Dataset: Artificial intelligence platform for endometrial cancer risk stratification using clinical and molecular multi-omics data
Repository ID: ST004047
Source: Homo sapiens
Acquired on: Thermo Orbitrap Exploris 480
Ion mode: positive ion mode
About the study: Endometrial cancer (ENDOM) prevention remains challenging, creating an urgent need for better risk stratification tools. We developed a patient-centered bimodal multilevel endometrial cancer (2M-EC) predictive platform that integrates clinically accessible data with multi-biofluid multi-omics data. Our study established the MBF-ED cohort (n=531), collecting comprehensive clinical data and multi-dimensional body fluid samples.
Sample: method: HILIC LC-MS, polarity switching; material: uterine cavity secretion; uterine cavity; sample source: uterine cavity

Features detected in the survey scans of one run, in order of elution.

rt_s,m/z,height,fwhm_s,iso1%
10,99.055,6.7e5,16,-
11,102.128,5.6e6,5,-
15,83.060,4.8e5,3,-
21,668.074,2.8e6,3,50
21,666.057,2.3e6,3,55
21,429.373,1.2e6,3,-
22,437.116,4.5e6,3,26
22,694.137,1.2e6,3,45
22,203.001,9.7e5,3,-
22,206.027,7.4e5,3,-
22,430.378,6.0e5,3,-
22,459.098,5.5e5,3,34
23,520.433,2.8e6,2,32
23,548.428,2.2e6,2,32
23,245.038,1.6e6,3,-
23,232.986,1.6e6,3,-
23,248.960,1.3e6,3,-
23,646.395,1.1e6,2,-
23,264.934,8.8e5,2,-
23,285.984,7.6e5,3,-
23,538.444,5.8e5,2,-
23,123.044,5.1e5,3,-
23,222.022,4.7e5,3,-
23,520.355,3.3e6,2,32
23,255.065,1.2e6,3,-
23,297.240,5.1e5,3,-
24,419.234,3.6e6,3,24
24,363.172,3.2e6,3,21
24,217.017,2.5e6,3,8
24,251.047,1.6e6,3,-
24,137.060,1.4e6,3,8
24,307.109,1.0e6,3,-
24,492.323,7.2e5,3,37
25,742.727,5.6e6,3,-
25,887.666,5.0e6,3,-
25,452.850,2.5e6,3,-
25,162.973,1.6e6,3,-
25,597.789,1.5e6,2,-
25,307.911,1.3e6,3,-
25,300.005,8.4e5,3,-
25,1032.605,6.5e5,2,-
25,347.315,6.5e5,3,23
25,179.999,5.8e5,4,-
25,475.143,3.4e6,3,31
25,391.342,8.2e5,3,-
26,380.337,9.8e5,3,-
26,253.195,6.6e5,3,-
26,460.293,5.2e5,3,-
26,271.206,4.8e5,3,-
27,190.032,1.8e6,3,-
27,424.363,1.5e6,3,-
27,269.989,1.1e6,3,-
27,288.000,8.6e5,3,-
27,928.018,5.6e5,5,-
27,468.389,1.8e6,2,-
28,758.221,4.2e6,3,64
28,684.202,4.1e6,3,64
28,610.184,3.9e6,3,-
28,376.288,3.4e6,3,-
28,832.240,2.5e6,3,-
28,833.241,2.2e6,3,-
28,908.259,1.3e6,3,-
28,496.420,1.2e6,3,-
28,981.278,1.1e6,3,-
29,383.315,4.3e6,3,23
29,327.078,4.2e6,3,-
29,299.062,4.1e6,3,-
29,586.438,4.0e6,3,45
29,348.257,3.9e6,3,-
29,383.140,3.5e6,3,-
29,536.165,3.3e6,3,-
29,73.941,3.2e6,3,-
29,429.088,3.1e6,3,33
29,647.458,2.6e6,3,67
29,606.530,2.6e6,3,-
29,251.047,2.4e6,3,-
29,562.504,2.2e6,3,-
29,617.514,1.9e6,3,-
29,512.415,1.8e6,3,-
29,81.839,1.6e6,3,-
29,521.381,1.4e6,3,-
29,503.107,1.3e6,3,-
29,644.582,1.3e6,3,-
29,493.350,1.2e6,3,-
29,647.424,1.2e6,3,-
29,776.232,1.1e6,3,-
29,78.835,1.1e6,3,-
29,359.029,1.0e6,3,-
29,1056.296,8.3e5,3,-
29,371.101,5.2e6,3,-
29,653.441,4.3e6,3,55
29,402.373,4.0e6,3,-
29,442.354,3.9e6,3,-
29,491.443,3.4e6,3,-
29,463.448,3.0e6,3,-
29,513.349,2.8e6,3,-
29,391.284,2.6e6,3,-
29,223.064,2.5e6,3,-
29,203.081,2.4e6,2,-
29,227.201,2.3e6,2,-
29,688.608,2.3e6,3,-
29,248.059,2.2e6,3,-
29,679.448,2.2e6,3,-
29,259.170,2.0e6,3,-
29,716.640,1.7e6,3,-
29,549.412,1.5e6,2,-
29,520.433,1.2e6,3,-
29,308.026,1.2e6,3,-
29,778.230,1.0e6,3,-
29,415.038,1.0e6,3,-
29,442.404,1.0e6,3,-
30,446.399,4.7e6,3,-
30,383.330,3.9e6,3,-
30,473.282,2.8e6,3,-
30,367.336,2.8e6,3,-
30,445.367,2.0e6,3,-
30,485.317,1.8e6,3,-
30,313.274,1.3e6,3,-
31,423.380,4.8e6,3,-
31,422.347,3.3e6,3,-
31,482.381,5.6e6,3,-
31,309.277,4.5e6,2,-
32,71.085,4.2e6,3,-
33,584.436,4.8e6,3,-
35,329.305,4.8e6,5,-
35,111.117,4.3e6,7,-
35,71.086,4.6e6,8,-
42,642.477,5.3e6,4,-
45,397.243,4.4e6,7,-
46,474.309,5.3e6,14,-
46,265.165,4.7e6,13,-
46,657.365,4.5e6,5,-
46,941.636,3.3e6,4,-
47,435.294,5.8e6,3,-
48,533.344,5.3e6,8,-
49,755.477,4.6e6,6,-
49,333.251,3.5e6,9,-
49,89.512,2.2e6,4,-
49,84.621,2.1e6,5,-
49,523.420,4.2e6,13,-
49,851.638,3.9e6,6,-
49,293.259,2.8e6,4,-
49,489.318,2.7e6,14,-
50,408.340,4.8e6,10,-
50,586.479,3.8e6,5,-
50,763.587,3.8e6,6,-
51,642.425,5.2e6,3,-
51,433.834,4.0e6,5,-
51,391.341,3.6e6,7,-
51,71.106,3.4e6,3,-
51,413.281,3.3e6,9,-
51,443.280,2.9e6,7,-
51,94.404,1.9e6,5,-
51,447.834,4.4e6,8,-
51,457.307,4.3e6,5,-
51,476.306,3.9e6,7,-
51,547.218,2.4e6,6,-
51,470.395,2.3e6,5,-
52,380.337,4.6e6,7,-
52,138.091,4.0e6,11,-
52,151.096,3.0e6,13,-
52,91.401,2.0e6,5,-
53,831.603,3.4e6,4,-
53,652.947,5.7e6,5,-
53,96.182,5.2e6,4,-
53,424.803,4.5e6,5,-
53,663.938,4.4e6,3,-
53,548.335,4.0e6,5,-
53,497.423,4.0e6,14,-
53,478.863,3.7e6,5,-
53,425.320,3.7e6,5,-
53,704.515,2.7e6,7,-
53,73.552,2.2e6,3,-
53,452.796,1.8e6,7,-
54,240.152,2.4e6,13,-
55,636.387,3.3e6,11,-
55,507.895,3.0e6,4,-
55,465.294,3.0e6,3,-
55,101.073,4.4e6,6,-
55,456.332,3.8e6,7,-
55,935.651,3.5e6,6,-
55,454.808,3.0e6,4,-
55,175.087,2.2e6,11,-
56,370.735,5.2e6,8,-
56,330.336,5.2e6,6,-
56,392.748,4.7e6,7,-
56,941.638,3.1e6,5,-
56,680.413,2.8e6,6,-
57,105.854,5.8e6,6,-
57,958.634,4.9e6,6,-
57,406.248,4.5e6,6,-
57,490.342,4.4e6,4,-
57,622.400,4.1e6,5,-
57,723.437,4.0e6,9,-
57,130.065,2.6e6,6,-
57,589.429,2.5e6,8,-
57,75.942,2.3e6,3,-
57,105.965,3.5e6,5,-
57,110.857,1.9e6,3,-
58,414.762,5.3e6,7,-
58,303.309,4.7e6,7,-
58,110.746,4.6e6,5,-
58,767.462,3.5e6,7,-
58,173.078,2.9e6,11,-
58,679.260,2.8e6,6,-
58,115.637,2.5e6,4,-
59,501.332,4.3e6,4,-
59,245.059,2.8e6,7,-
59,780.551,2.1e6,9,-
59,601.441,1.7e6,4,-
59,1045.682,5.2e6,6,56
59,512.356,3.2e6,5,-
59,78.388,1.8e6,3,-
60,1061.659,5.6e6,7,-
60,567.888,5.1e6,4,105
60,1089.710,4.5e6,5,-
60,542.323,2.9e6,5,-
60,787.603,2.6e6,10,-
60,672.495,2.1e6,7,-
61,387.304,5.9e6,6,-
61,268.300,4.9e6,7,-
61,872.541,4.8e6,9,55
61,458.788,4.5e6,7,-
61,1105.685,4.5e6,4,73
61,589.901,4.3e6,6,69
61,534.347,3.2e6,7,-
61,490.322,3.1e6,6,-
61,288.290,2.4e6,3,-
61,716.517,1.8e6,5,-
61,408.368,1.7e6,6,-
61,102.055,1.5e6,6,-
61,600.923,5.2e6,7,-
61,610.941,4.2e6,8,-
61,1156.813,3.3e6,6,-
61,480.801,2.9e6,6,-
61,515.366,2.1e6,7,-
61,256.264,2.1e6,5,-
61,333.251,1.9e6,10,-
61,633.380,1.6e6,5,-
62,575.414,4.2e6,7,-
62,455.847,2.4e6,7,-
62,332.331,2.3e6,5,-
62,1090.713,1.9e6,5,-
62,341.266,1.3e6,11,-
63,491.011,4.1e6,5,90
63,611.914,2.7e6,8,76
63,764.531,2.5e6,4,57
63,586.350,2.2e6,5,-
63,478.361,1.6e6,9,-
63,126.091,1.3e6,7,-
63,645.464,1.2e6,13,-
63,130.086,1.2e6,5,-
63,1172.808,3.2e6,10,58
63,601.425,2.8e6,9,-
63,318.300,2.7e6,7,-
63,580.415,1.8e6,4,-
63,867.634,1.4e6,7,-
63,694.481,1.3e6,9,-
63,411.305,1.1e6,7,-
63,529.208,9.1e5,5,-
64,284.179,3.4e6,10,-
64,763.528,3.1e6,6,-
64,916.568,2.5e6,15,45
64,186.222,2.3e6,5,-
64,823.607,2.2e6,4,-
64,515.030,2.1e6,5,-
64,633.454,1.6e6,12,-
64,567.446,1.4e6,7,-
64,331.205,1.3e6,27,-
65,277.105,2.1e6,8,-
65,677.407,1.9e6,5,-
65,579.376,9.9e5,5,-
65,1133.736,1.5e6,5,-
65,125.071,1.5e6,36,-
66,305.157,4.8e6,15,-
66,212.237,3.3e6,5,-
66,616.350,1.3e6,13,-
66,130.065,1.3e6,19,-
66,445.292,1.2e6,4,-
66,262.238,9.6e5,3,-
67,598.400,5.7e6,9,-
67,185.128,4.7e6,13,-
67,505.686,4.3e6,9,72
67,623.438,2.5e6,5,-
67,321.131,2.2e6,13,-
67,393.209,2.1e6,10,-
67,254.248,1.8e6,5,-
67,328.233,1.5e6,9,-
67,70.217,1.0e6,9,-
67,91.290,7.2e5,4,-
67,300.202,5.7e6,11,-
67,799.505,1.5e6,5,-
67,443.807,9.7e5,9,-
68,597.426,2.9e6,10,-
68,109.059,1.7e6,21,-
68,70.162,1.5e6,10,-
68,293.259,1.2e6,10,-
68,224.971,6.6e5,5,-
68,619.912,4.6e6,12,74
68,632.955,2.8e6,13,-
68,529.705,1.5e6,7,-
68,788.610,1.2e6,5,-
68,581.239,1.2e6,12,-
69,622.936,2.6e6,11,-
69,633.927,2.5e6,9,73
69,173.071,1.4e6,23,-
69,666.248,1.1e6,20,-
69,630.376,1.1e6,5,-
69,342.246,8.7e5,9,-
69,638.364,8.3e5,7,-
69,277.126,6.5e5,6,-
70,240.269,4.1e6,11,-
70,506.356,2.4e6,8,-
70,785.541,1.8e6,7,-
70,552.356,1.7e6,13,-
70,500.011,1.5e6,6,53
70,147.055,1.1e6,23,-
70,175.096,1.1e6,16,-
70,655.940,9.6e5,10,-
70,81.045,5.5e6,11,-
70,359.272,4.4e6,11,26
70,615.244,1.7e6,15,-
70,148.039,1.3e6,27,-
70,623.402,1.3e6,15,-
70,207.088,1.2e6,13,-
70,124.087,1.0e6,7,-
70,721.433,8.7e5,9,-
71,644.949,1.7e6,13,-
71,72.607,8.2e5,11,-
71,72.663,6.9e5,8,-
72,284.331,9.8e5,5,-
72,149.071,8.5e5,23,-
72,672.495,7.0e5,6,-
72,137.071,2.1e6,25,-
72,401.283,1.4e6,19,-
72,372.259,1.3e6,16,-
72,181.986,1.0e6,14,-
72,244.264,9.9e5,3,-
72,191.082,7.9e5,9,-
72,326.378,7.5e5,6,-
72,215.089,6.8e5,8,-
72,894.660,5.2e5,5,-
73,154.050,2.6e6,11,-
73,365.157,2.6e6,13,-
73,665.245,2.4e6,32,-
73,641.453,2.1e6,11,-
73,685.940,1.4e6,3,-
73,106.040,1.2e6,25,-
73,656.442,1.1e6,8,-
73,496.393,8.3e5,17,-
73,88.076,7.6e5,9,-
73,445.293,7.3e5,8,-
74,619.440,2.5e6,11,-
74,559.472,1.2e6,17,-
74,102.055,8.4e5,9,-
74,285.290,7.1e5,6,-
74,262.238,6.2e5,7,-
74,878.568,1.3e6,9,54
74,233.100,6.3e5,12,-
75,349.183,3.0e6,21,-
75,628.470,6.3e5,9,-
75,788.610,6.1e5,4,-
76,630.934,5.6e6,11,-
76,520.362,4.3e6,9,89
76,106.086,1.8e6,7,-
76,116.071,1.8e6,7,-
76,134.081,1.4e6,13,-
76,544.380,1.3e6,8,94
76,219.123,9.6e5,17,-
76,666.963,8.2e5,15,-
76,664.940,7.2e5,9,-
76,443.145,5.3e5,6,-
76,75.109,4.7e5,5,-
76,649.912,5.9e6,13,50
76,641.924,4.1e6,15,63
76,71.050,3.2e6,14,-
76,71.106,2.2e6,13,-
76,514.686,1.5e6,6,85
76,256.300,1.4e6,7,-
76,460.283,7.2e5,5,-
76,633.255,7.1e5,12,-
76,608.132,7.0e5,5,-
76,201.123,6.8e5,8,-
76,689.488,5.8e5,11,-
77,290.269,3.7e6,15,16
77,130.086,1.7e6,11,-
77,147.076,1.3e6,9,-
77,582.246,9.2e5,13,-
77,71.162,8.2e5,13,-
77,204.105,8.1e5,11,-
77,886.630,8.1e5,7,-
78,816.590,2.8e6,22,51
78,148.097,1.4e6,11,-
78,529.208,1.1e6,33,-
78,882.597,8.6e5,8,-
78,136.039,8.5e5,9,-
78,746.524,8.1e5,8,-
78,677.953,7.5e5,9,-
78,75.053,6.4e5,9,-
78,785.492,5.7e5,9,-
